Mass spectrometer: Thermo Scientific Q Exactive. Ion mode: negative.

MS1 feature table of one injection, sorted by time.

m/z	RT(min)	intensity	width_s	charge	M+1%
78.982	14.74	1.2e5	12	-	-
176.984	14.79	1.4e5	85	-	-
96.939	14.82	5.6e5	20	-	-
73.029	14.91	9.2e5	155	-	-
97.000	15.03	4.7e5	8	-	-
96.938	15.06	4.0e5	5	-	-
123.989	15.07	1.3e5	126	-	-
97.000	15.10	4.4e5	4	-	-
97.000	15.13	4.3e5	3	-	-
95.980	15.13	3.7e5	158	-	-
97.001	15.15	1.3e5	2	-	-
96.939	15.15	4.5e5	8	-	-
98.967	15.17	9.5e5	1	-	-
136.892	15.17	8.4e5	1	-	-
132.868	15.17	5.5e5	1	-	-
154.928	15.17	3.1e5	1	-	-
135.895	15.17	2.8e5	1	-	-
218.035	15.17	1.3e5	2	-	-
97.000	15.19	4.3e5	4	-	-
336.887	15.21	1.4e5	89	-	-
101.061	15.21	6.5e5	237	-	-
96.939	15.21	4.0e5	4	-	-
76.970	15.22	3.5e5	71	-	-
96.938	15.23	2.2e5	2	-	-
121.031	15.23	2.1e5	3	-	-
194.906	15.24	3.1e5	54	-	-
96.940	15.26	3.6e5	2	-	-
97.000	15.33	4.0e5	5	-	-
115.076	15.35	5.7e5	240	-	-
356.103	15.46	1.5e5	31	-	-
156.998	15.49	2.3e5	159	-	-
97.000	15.50	3.6e5	2	-	-
252.924	15.52	1.2e5	64	-	-
96.999	15.57	1.8e5	3	-	-
97.000	15.57	4.0e5	15	-	-
96.938	15.57	2.3e5	3	-	-
96.940	15.59	3.7e5	10	-	-
222.134	15.68	6.8e5	30	1	9
97.000	15.73	4.3e5	8	-	-
132.868	15.74	1.4e5	18	-	-
96.939	15.75	4.6e5	2	-	-
98.974	15.78	4.4e5	2	-	-
97.001	15.79	2.7e5	2	-	-
96.939	15.80	5.0e5	4	-	-
96.999	15.80	2.3e5	1	-	-
98.974	15.82	4.4e5	4	-	-
97.000	15.83	5.1e5	1	-	-
87.009	15.83	4.3e5	105	-	-
96.939	15.84	5.3e5	5	-	-
97.001	15.85	4.7e5	1	-	-
96.999	15.86	2.1e5	2	-	-
97.001	15.87	5.0e5	2	-	-
98.974	15.87	4.4e5	1	-	-
178.884	15.87	1.4e5	19	-	-
98.974	15.89	4.6e5	3	-	-
97.000	15.90	5.4e5	2	-	-
121.031	15.90	2.2e5	16	-	-
197.895	15.90	2.2e5	20	-	-
96.938	15.90	5.2e5	5	-	-
194.937	15.92	1.6e5	40	-	-
97.000	15.95	5.4e5	3	-	-
97.000	15.96	5.6e5	5	-	-
96.940	15.96	3.4e5	2	-	-
96.938	15.99	4.5e5	3	-	-
390.900	16.04	3.4e5	35	-	-
352.890	16.04	1.7e5	46	-	-
96.938	16.05	4.3e5	2	-	-
510.859	16.05	1.4e5	39	-	-
96.999	16.07	1.3e5	2	-	-
97.000	16.10	5.6e5	6	-	-
96.939	16.12	5.5e5	2	-	-
98.974	16.13	5.0e5	23	-	-
100.004	16.16	2.0e5	11	-	-
97.000	16.17	5.5e5	6	-	-
334.879	16.17	3.3e5	41	-	-
488.877	16.17	1.3e5	30	-	-
96.939	16.19	5.4e5	2	-	-
96.940	16.20	4.6e5	3	-	-
96.999	16.20	1.9e5	2	-	-
512.822	16.20	1.4e5	35	-	-
96.939	16.21	5.1e5	1	-	-
236.902	16.25	1.6e5	70	-	-
96.939	16.28	5.0e5	6	-	-
97.000	16.28	4.4e5	2	-	-
254.913	16.28	7.1e5	132	-	-
274.872	16.31	1.4e5	13	-	-
97.000	16.32	4.0e5	1	-	-
314.880	16.33	1.4e5	111	-	-
98.974	16.33	4.2e5	3	-	-
97.000	16.34	4.6e5	2	-	-
76.970	16.34	2.8e5	21	-	-
97.001	16.35	3.5e5	2	-	-
96.939	16.36	4.4e5	2	-	-
71.013	16.36	1.5e5	30	-	-
98.974	16.36	4.1e5	3	-	-
134.895	16.36	2.6e5	11	-	-
97.000	16.37	4.3e5	1	-	-
100.004	16.38	1.8e5	6	-	-
96.938	16.41	4.1e5	1	-	-
98.967	16.41	1.7e5	35	-	-
97.001	16.42	3.8e5	3	-	-
116.960	16.42	1.9e5	2	-	-
157.056	16.43	1.5e5	2	-	-
142.975	16.45	2.7e5	3	-	-
116.960	16.46	3.6e5	2	-	-
85.999	16.46	6.8e5	32	-	-
76.970	16.46	3.0e5	19	-	-
157.053	16.47	5.3e5	4	-	-
156.927	16.47	4.6e5	4	-	-
142.975	16.47	4.0e5	2	-	-
272.837	16.49	1.2e5	7	-	-
156.927	16.50	6.5e5	2	-	-
96.939	16.50	3.6e5	2	-	-
234.900	16.50	1.5e5	8	-	-
134.926	16.51	2.1e5	9	-	-
160.949	16.51	7.8e5	11	1	3
196.926	16.51	4.7e5	10	-	-
97.001	16.51	3.4e5	4	-	-
230.913	16.51	2.8e5	8	-	-
134.943	16.51	2.6e5	11	-	-
216.994	16.51	1.4e5	10	-	-
195.950	16.51	1.2e5	10	-	-
330.879	16.52	5.1e5	8	-	-
194.937	16.52	1.8e5	10	-	-
116.960	16.52	4.4e5	7	-	-
236.861	16.53	9.8e5	6	-	-
192.957	16.53	9.6e5	9	-	-
256.947	16.53	9.1e5	8	-	-
196.945	16.53	3.5e5	10	-	-
238.859	16.53	2.2e5	6	-	-
139.976	16.53	2.0e5	9	-	-
298.861	16.53	1.5e5	6	-	-
292.924	16.53	9.9e5	8	-	-
296.882	16.53	3.0e5	6	-	-
107.036	16.53	1.2e5	9	-	-
132.946	16.54	7.0e5	13	-	-
96.939	16.54	3.1e5	3	-	-
103.040	16.54	2.3e5	35	-	-
294.921	16.54	1.5e5	7	-	-
114.020	16.54	1.3e5	157	-	-
139.995	16.54	1.2e5	10	-	-
294.903	16.55	8.6e5	7	1	6
252.892	16.55	5.5e5	6	-	-
97.000	16.55	2.8e5	4	-	-
334.838	16.55	1.4e5	6	-	-
390.900	16.55	1.4e5	6	-	-
212.957	16.55	7.1e5	7	1	6
116.978	16.55	1.8e5	10	-	-
258.945	16.55	1.6e5	8	-	-
312.932	16.55	1.3e5	6	-	-
116.973	16.56	4.7e5	2	-	-
290.934	16.56	2.4e5	8	-	-
143.071	16.56	1.9e5	559	-	-
157.986	16.56	1.6e5	10	-	-
142.975	16.56	7.2e5	12	-	-
160.968	16.56	3.6e5	11	-	-
100.004	16.56	2.2e5	21	-	-
276.853	16.56	1.7e5	5	-	-
270.003	16.56	1.5e5	24	-	-
354.924	16.56	1.4e5	6	-	-
256.863	16.56	1.3e5	6	-	-
320.843	16.56	1.2e5	5	-	-
141.069	16.57	9.5e5	3	-	-
310.934	16.57	4.5e5	13	-	-
392.880	16.57	1.8e5	9	-	-
238.916	16.57	2.1e5	6	-	-
378.885	16.57	1.9e5	5	-	-
222.885	16.57	1.8e5	5	-	-
194.908	16.57	1.6e5	5	-	-
282.887	16.57	1.5e5	6	-	-
378.904	16.57	1.3e5	4	-	-
376.906	16.58	5.5e5	7	-	-
280.908	16.58	3.3e5	6	-	-
260.879	16.58	3.2e5	5	-	-
334.895	16.58	2.8e5	5	-	-
98.025	16.58	2.8e5	8	-	-
272.895	16.58	2.3e5	6	-	-
279.932	16.58	1.5e5	5	-	-
380.864	16.58	1.4e5	5	-	-
314.905	16.58	8.9e5	7	-	-
216.928	16.58	8.7e5	8	-	-
180.952	16.58	3.6e5	8	-	-
318.864	16.58	3.4e5	5	-	-
214.940	16.58	2.8e5	8	-	-
143.970	16.58	2.3e5	12	-	-
412.883	16.58	1.7e5	6	-	-
400.867	16.58	1.7e5	6	-	-
274.960	16.59	2.7e5	7	-	-
134.973	16.59	2.1e5	8	-	-
156.005	16.59	1.9e5	165	-	-
151.040	16.59	1.5e5	167	-	-
302.890	16.59	5.8e5	6	-	-
144.975	16.59	5.4e5	3	-	-
83.025	16.59	4.5e5	8	-	-
240.890	16.59	1.6e5	6	-	-
204.913	16.60	8.4e5	6	-	-
178.934	16.60	6.7e5	6	-	-
280.927	16.60	3.7e5	6	-	-
256.921	16.60	3.4e5	7	-	-
416.898	16.60	1.7e5	5	-	-
460.888	16.60	1.4e5	5	-	-
238.910	16.60	1.3e5	6	-	-
338.866	16.60	1.3e5	4	-	-
240.973	16.60	1.0e6	10	-	-
121.031	16.60	4.0e5	33	-	-
392.937	16.60	3.4e5	11	-	-
362.911	16.60	3.0e5	7	-	-
338.950	16.60	1.6e5	7	-	-
326.851	16.60	1.5e5	5	-	-
418.890	16.60	1.4e5	5	-	-
157.054	16.61	7.5e5	6	-	-
362.929	16.61	2.3e5	7	-	-
158.939	16.61	1.4e5	4	-	-
266.913	16.61	1.2e5	3	-	-
318.921	16.61	7.6e5	6	-	-
264.934	16.61	3.1e5	7	-	-
374.926	16.61	2.5e5	7	-	-
322.893	16.61	2.1e5	6	-	-
342.883	16.61	1.7e5	3	-	-
100.986	16.62	8.3e5	12	-	-
244.905	16.62	3.9e5	5	-	-
172.958	16.62	3.4e5	6	-	-
338.968	16.62	3.1e5	9	-	-
458.909	16.62	2.7e5	8	-	-
92.025	16.62	1.2e5	4	-	-
126.905	16.62	3.8e5	16	-	-
222.942	16.62	2.0e5	5	-	-
101.981	16.63	4.1e5	4	-	-
444.914	16.63	2.5e5	4	-	-
442.935	16.63	9.3e5	8	-	-
162.960	16.63	7.7e5	9	-	-
384.893	16.63	4.4e5	6	-	-
396.908	16.63	4.3e5	7	-	-
188.939	16.63	3.6e5	7	-	-
326.909	16.63	2.5e5	5	-	-
248.960	16.63	1.8e5	5	-	-
224.916	16.63	1.7e5	6	-	-
310.879	16.63	1.6e5	12	-	-
404.896	16.63	1.5e5	4	-	-
356.963	16.63	1.3e5	7	-	-
400.924	16.64	4.3e5	6	-	-
198.981	16.64	2.8e5	8	-	-
228.932	16.64	2.7e5	6	-	-
608.920	16.64	1.7e5	3	-	-
370.898	16.64	1.5e5	5	-	-
498.902	16.64	1.5e5	5	-	-
452.901	16.64	1.2e5	3	-	-
368.919	16.64	6.9e5	7	-	-
118.970	16.64	4.8e5	18	-	-
264.953	16.64	4.8e5	8	-	-
478.912	16.64	2.6e5	4	-	-
502.956	16.64	2.2e5	6	-	-
420.953	16.64	2.0e5	5	-	-
151.061	16.64	1.9e5	55	-	-
180.977	16.64	1.6e5	5	-	-
444.933	16.64	1.4e5	5	-	-
164.978	16.64	1.4e5	4	-	-
270.942	16.65	8.6e5	10	-	-
458.966	16.65	7.6e5	10	-	-
144.975	16.65	6.9e5	11	-	-
240.947	16.65	4.0e5	9	-	-
346.937	16.65	3.9e5	8	-	-
263.958	16.65	3.9e5	8	1	27
428.940	16.65	3.1e5	9	-	-
82.003	16.65	2.6e5	4	-	-
474.940	16.65	2.5e5	7	-	-
564.930	16.65	2.0e5	5	-	-
548.899	16.65	1.8e5	4	-	-
145.971	16.65	1.6e5	3	-	-
408.912	16.65	1.3e5	5	-	-
205.974	16.65	1.3e5	6	-	-
358.953	16.65	5.8e5	11	-	-
466.896	16.65	2.7e5	5	-	-
198.966	16.65	1.8e5	5	-	-
474.883	16.65	1.6e5	7	-	-
135.045	16.65	1.4e5	4	-	-
157.052	16.66	4.2e5	13	-	-
320.913	16.66	3.8e5	8	-	-
388.922	16.66	1.4e5	3	-	-
221.948	16.66	1.2e5	7	-	-
524.938	16.66	7.0e5	13	-	-
162.940	16.66	6.9e5	4	-	-
280.985	16.66	4.3e5	11	-	-
540.912	16.66	3.3e5	6	-	-
482.927	16.66	3.3e5	7	-	-
428.959	16.66	2.6e5	7	-	-
101.011	16.66	2.0e5	4	-	-
500.894	16.66	1.8e5	1	-	-
73.029	16.67	8.5e5	3	-	-
196.994	16.67	3.0e5	3	-	-
281.107	16.67	1.6e5	3	-	-
304.939	16.68	6.0e5	12	-	-
83.025	16.68	4.8e5	7	-	-
630.902	16.68	2.3e5	5	-	-
95.025	16.68	2.1e5	168	-	-
305.190	16.69	1.6e5	3	-	-
518.930	16.69	1.3e5	3	-	-
600.933	16.69	1.3e5	4	-	-
532.925	16.69	5.4e5	9	-	-
510.943	16.69	3.9e5	9	-	-
584.959	16.69	2.8e5	6	-	-
427.965	16.69	2.6e5	9	-	-
526.917	16.69	2.4e5	5	-	-
436.927	16.69	1.6e5	10	-	-
87.020	16.69	1.5e5	2	-	-
402.916	16.70	3.7e5	7	-	-
330.963	16.70	2.2e5	4	-	-
450.922	16.70	5.6e5	8	-	-
109.041	16.70	2.5e5	2	-	-
566.923	16.70	2.2e5	2	-	-
162.077	16.70	1.7e5	3	-	-
720.949	16.70	1.4e5	2	-	-
380.935	16.71	1.0e6	12	-	-
352.945	16.71	9.4e5	13	1	9
258.987	16.71	5.8e5	14	-	-
462.938	16.71	5.6e5	13	-	-
279.990	16.71	4.1e5	13	1	19
540.969	16.71	2.8e5	6	-	-
329.979	16.71	2.1e5	6	-	-
322.976	16.71	2.0e5	7	-	-
306.919	16.71	1.9e5	7	-	-
150.002	16.71	1.6e5	49	-	-
638.889	16.71	1.5e5	5	-	-
502.975	16.71	1.4e5	4	-	-
466.953	16.71	8.4e5	12	-	-
606.941	16.71	6.0e5	12	-	-
404.979	16.71	2.8e5	11	-	-
510.962	16.71	2.1e5	4	-	-
181.089	16.71	2.0e5	8	-	-
646.933	16.71	1.6e5	3	-	-
118.041	16.71	1.6e5	2	-	-
552.926	16.71	1.5e5	8	-	-
794.908	16.71	1.4e5	4	-	-
97.001	16.71	1.3e5	8	-	-
166.983	16.72	7.7e5	11	-	-
242.965	16.72	1.8e5	2	-	-
728.936	16.72	1.6e5	2	-	-
135.045	16.72	1.5e5	2	-	-
92.025	16.72	1.5e5	3	-	-
720.893	16.72	1.4e5	2	-	-
156.001	16.72	4.2e5	178	-	-
227.005	16.72	3.5e5	5	-	-
614.929	16.73	4.9e5	11	-	-
120.020	16.73	3.3e5	7	-	-
444.991	16.73	3.1e5	6	-	-
622.915	16.73	3.0e5	6	-	-
654.921	16.73	1.4e5	4	-	-
419.978	16.73	1.3e5	3	-	-
696.932	16.73	4.7e5	14	-	-
120.017	16.73	4.5e5	10	-	-
362.987	16.73	4.0e5	10	-	-
340.989	16.73	2.5e5	2	-	-
197.048	16.74	7.7e5	12	-	-
704.918	16.74	2.9e5	8	-	-
712.905	16.74	2.5e5	4	-	-
479.972	16.74	2.2e5	4	-	-
532.953	16.74	2.1e5	2	-	-
156.005	16.74	1.8e5	12	-	-
240.998	16.74	1.8e5	13	-	-
556.944	16.74	1.8e5	5	-	-
471.956	16.74	1.7e5	6	-	-
484.920	16.74	3.1e5	2	-	-
236.065	16.74	2.6e5	2	-	-
647.942	16.74	1.6e5	2	-	-
463.969	16.75	3.5e5	2	-	-
287.977	16.75	1.8e5	7	-	-
115.007	16.75	1.6e5	2	-	-
818.927	16.75	1.5e5	3	-	-
434.948	16.75	7.4e5	12	-	-
245.997	16.75	3.3e5	13	-	-
592.946	16.75	3.2e5	9	-	-
557.952	16.75	2.3e5	1	-	-
221.031	16.75	2.0e5	4	-	-
82.030	16.75	1.9e5	4	-	-
203.032	16.75	1.7e5	8	-	-
713.967	16.75	1.7e5	2	-	-
443.996	16.76	4.7e5	7	-	-
180.037	16.76	4.5e5	9	-	-
638.947	16.76	3.6e5	9	-	-
544.940	16.76	3.5e5	11	-	-
548.956	16.76	6.8e5	12	-	-
451.984	16.76	2.4e5	3	-	-
283.961	16.76	2.2e5	4	-	-
513.459	16.76	1.8e5	1	-	-
125.993	16.76	1.7e5	5	-	-
386.942	16.77	6.5e5	16	-	-
82.003	16.77	4.7e5	8	-	-
412.966	16.77	4.1e5	9	-	-
756.952	16.77	3.4e5	4	-	-
179.976	16.77	2.4e5	13	-	-
690.924	16.77	2.2e5	2	-	-
137.028	16.77	2.1e5	8	-	-
570.962	16.77	1.8e5	6	-	-
150.002	16.77	1.6e5	4	-	-
630.959	16.77	5.4e5	17	-	-
121.014	16.77	3.1e5	6	-	-
120.035	16.77	1.6e5	2	-	-
201.020	16.78	3.5e5	7	-	-
447.967	16.78	1.7e5	5	-	-
83.025	16.79	6.3e5	2	-	-
